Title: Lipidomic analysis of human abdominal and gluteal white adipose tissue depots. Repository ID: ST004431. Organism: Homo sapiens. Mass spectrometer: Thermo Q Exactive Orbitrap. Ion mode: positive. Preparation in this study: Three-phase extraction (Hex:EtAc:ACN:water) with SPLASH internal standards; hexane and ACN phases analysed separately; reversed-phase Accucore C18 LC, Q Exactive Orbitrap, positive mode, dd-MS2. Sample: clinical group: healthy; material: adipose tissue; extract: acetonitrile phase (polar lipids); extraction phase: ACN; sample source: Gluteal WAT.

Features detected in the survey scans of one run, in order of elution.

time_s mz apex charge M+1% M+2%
46 316.2121 1.5e8 - - -
46 485.3594 7.8e7 1 29 5
46 599.3912 4.2e7 - - -
46 300.1992 3.1e7 2 33 -
46 441.3331 1.4e7 1 28 -
46 302.1966 1.3e7 - - -
46 346.2227 1.2e7 - - -
46 265.1965 1.1e7 2 32 -
46 360.2385 8.1e6 - - -
46 529.3857 5.3e6 - - -
46 322.2121 5.2e6 2 32 -
46 585.3755 5.2e6 1 33 -
46 601.3971 3.4e6 - - -
46 315.2046 2.7e6 - - -
46 288.2174 1.8e6 - - -
46 432.2812 8.4e5 - - -
46 264.6901 8.1e5 - - -
46 420.8854 7.4e5 - - -
46 520.3339 5.8e5 - - -
48 257.1628 1.6e8 - - -
48 491.3366 6.9e7 - - -
48 272.1860 5.0e7 - - -
48 273.1368 3.5e7 1 16 6
48 437.1821 8.2e6 - - -
48 261.1312 3.4e6 - - -
48 527.3701 2.3e6 - - -
48 305.1576 1.9e6 - - -
48 283.1756 1.5e6 - - -
48 344.2282 1.3e6 - - -
48 511.3563 1.2e6 - - -
48 430.9146 1.0e6 3 84 -
48 306.2071 1.0e6 - - -
48 388.2550 1.0e6 - - -
48 291.0956 9.4e5 - - -
48 300.2537 8.2e5 - - -
48 362.9267 8.1e5 - - -
48 258.2067 7.8e5 - - -
48 498.9021 7.3e5 - - -
48 367.3325 7.2e5 - - -
48 328.2122 6.2e5 - - -
